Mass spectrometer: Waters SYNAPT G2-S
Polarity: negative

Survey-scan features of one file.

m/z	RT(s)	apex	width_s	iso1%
248.970	102	6.1e3	3	-
411.106	103	1.1e4	6	-
288.054	104	1.1e4	3	19
285.061	104	7.6e3	9	10
471.159	104	5.9e3	4	-
380.060	105	3.5e5	3	13
263.022	105	1.8e5	4	8
113.024	105	4.8e4	4	4
477.121	105	2.6e4	3	-
264.000	105	2.4e4	3	13
175.025	105	2.1e4	8	7
246.991	105	1.4e4	4	-
249.061	105	1.1e4	4	-
204.030	105	1.1e4	3	-
230.996	105	7.7e3	5	-
343.065	105	6.4e3	3	-
167.035	105	6.3e3	6	-
183.066	105	5.7e3	4	-
294.064	105	5.4e3	4	-
229.119	106	4.1e4	4	-
220.976	106	4.1e4	4	-
317.050	106	2.6e4	3	-
183.030	106	1.6e4	3	-
247.027	106	9.8e3	3	-
509.136	106	8.9e3	3	-
188.093	106	7.3e3	9	10
139.040	106	5.9e3	8	-
365.016	107	1.1e5	3	12
315.071	107	9.6e4	7	11
274.002	107	3.2e4	4	-
248.005	107	2.8e4	3	-
477.085	107	2.6e4	3	15
401.107	107	2.5e4	3	-
259.129	107	2.0e4	4	-
220.064	107	1.1e4	3	-
413.106	107	6.1e3	4	-
290.033	107	5.9e3	3	-
295.129	108	1.3e5	3	-
206.997	108	4.9e4	3	-
161.045	108	2.9e4	3	-
287.124	108	2.1e4	3	-
144.067	108	1.9e4	4	-
188.986	108	1.6e4	4	-
268.028	108	9.7e3	3	-
271.129	108	7.9e3	4	-
509.098	108	6.2e3	3	-
449.091	108	6.0e3	4	19
357.081	109	1.8e5	4	-
216.981	109	1.3e5	4	6
137.024	109	2.1e4	4	-
285.144	109	1.4e4	4	-
214.072	109	1.3e4	7	-
179.035	109	6.8e3	6	-
395.063	109	5.4e3	3	-
232.976	110	1.6e5	4	6
218.996	110	5.1e4	5	-
153.019	110	3.3e4	5	-
277.001	110	1.3e4	5	9
249.007	110	1.3e4	6	-
242.012	110	1.1e4	4	-
265.085	110	9.4e3	5	-
200.002	110	8.6e3	5	-
227.997	110	8.1e3	5	-
279.107	110	7.9e3	4	-
355.065	110	7.1e3	5	-
197.045	110	6.6e3	5	-
261.007	112	9.8e5	4	7
246.991	112	9.4e5	4	-
167.035	112	1.2e5	4	7
233.012	112	1.1e5	5	7
203.001	112	4.0e4	4	-
245.012	112	2.6e4	5	-
152.011	112	2.4e4	6	-
123.045	112	2.0e4	4	-
303.071	112	1.8e4	5	15
181.050	112	1.3e4	5	-
305.032	112	1.0e4	5	-
153.055	112	6.2e3	5	-
217.017	113	6.3e5	3	6
137.061	113	3.2e4	5	-
395.026	113	6.6e3	7	-
230.996	114	3.0e6	4	7
204.981	114	1.4e6	4	5
151.040	114	1.7e5	4	-
125.024	114	1.1e5	4	5
160.040	114	3.4e4	4	-
204.030	114	2.8e4	4	-
308.079	114	2.2e4	4	-
123.009	114	1.1e4	6	-
187.007	114	1.1e4	6	-
107.050	114	8.7e3	6	-
447.020	114	6.8e3	3	-
216.981	115	3.9e4	3	8
345.038	115	1.8e4	3	-
302.033	115	1.1e4	3	-
409.078	115	1.0e4	3	-
276.053	115	8.6e3	3	-
272.059	115	7.2e3	5	-
270.007	115	6.0e3	5	-
258.991	116	6.6e4	3	9
285.058	116	1.5e4	4	-
179.035	116	8.5e3	3	-
152.035	116	8.4e3	6	-
137.024	116	5.9e3	5	-
315.071	117	1.9e4	4	-
238.075	117	1.7e4	4	-
188.986	118	2.8e6	4	5
109.029	118	3.2e5	4	5
181.050	118	1.6e4	4	-
371.096	118	9.8e3	5	-
187.007	119	1.7e4	4	8
509.035	119	8.1e3	5	21
304.048	119	8.0e3	6	-
218.996	119	6.2e3	4	-
399.091	119	5.6e3	3	-
279.101	120	9.5e4	5	-
144.045	120	3.4e4	4	8
227.997	120	2.2e4	4	-
303.017	120	2.0e4	4	-
324.071	120	2.0e4	6	15
372.091	120	1.7e4	7	-
414.138	120	1.5e4	5	-
223.061	120	1.2e4	4	-
188.035	120	9.0e3	4	-
306.100	120	6.2e3	5	-
475.105	120	5.8e3	7	-
433.111	121	5.8e4	4	-
301.055	121	1.3e4	6	-
230.012	121	8.7e3	4	-
137.024	121	7.4e3	5	-
215.997	121	6.6e3	5	-
305.032	121	6.1e3	7	-
163.040	123	9.0e4	4	7
261.007	123	7.9e4	5	7
247.028	123	5.5e4	5	9
285.061	123	5.4e4	4	12
243.999	123	2.4e4	4	-
119.050	123	1.5e4	4	-
621.104	123	1.3e4	5	-
278.106	123	1.2e4	5	-
244.993	123	8.9e3	4	-
156.066	123	7.1e3	6	-
172.991	124	1.0e6	3	4
273.007	124	4.6e5	5	8
193.050	124	9.8e4	5	9
212.002	124	9.7e3	5	-
134.037	124	8.5e3	3	-
178.027	124	8.4e3	3	-
350.126	124	6.7e3	5	21
204.981	125	2.1e5	6	5
275.022	125	1.4e5	4	9
336.071	125	1.3e5	4	-
258.991	125	1.1e5	4	8
272.059	125	5.3e4	3	-
179.035	125	2.6e4	4	7
125.024	125	1.8e4	6	-
175.025	125	1.4e4	6	5
242.049	125	1.3e4	3	-
293.014	125	1.2e4	4	14
333.027	125	1.2e4	3	13
135.045	125	1.0e4	4	10
113.024	125	9.8e3	7	-
188.986	126	7.2e5	5	5
109.029	126	7.8e4	5	5
609.141	126	3.7e4	3	26
623.120	126	1.7e4	4	31
293.122	126	1.2e4	5	11
525.030	126	1.1e4	13	22
233.012	126	1.1e4	4	-
270.991	126	9.2e3	4	-
158.082	127	5.3e4	4	7
175.061	127	4.1e4	3	-
206.045	127	1.2e4	3	-
162.056	127	1.1e4	4	-
341.086	127	7.2e3	4	12
245.012	128	3.4e6	4	8
165.056	128	8.3e4	3	7
239.997	128	4.9e4	4	-
160.040	128	3.1e4	7	9
513.010	128	1.5e4	3	-
121.066	128	1.4e4	4	-
153.019	128	7.1e3	5	-
709.102	128	6.1e3	3	-
463.085	128	5.9e3	4	-
294.100	129	2.6e4	3	-
433.111	129	2.4e4	4	22
203.001	129	2.0e4	4	-
455.065	129	1.6e4	4	-
269.065	129	1.2e4	4	-
218.996	129	8.6e3	4	-
443.164	130	4.2e4	3	-
261.007	130	4.1e4	5	9
689.180	130	2.3e4	4	-
657.173	130	2.0e4	3	-
281.113	130	1.0e4	5	-
480.000	130	6.0e3	3	-
212.002	131	1.8e6	6	7
305.069	131	7.5e4	5	11
387.164	131	5.8e4	5	16
252.087	131	3.5e4	6	12
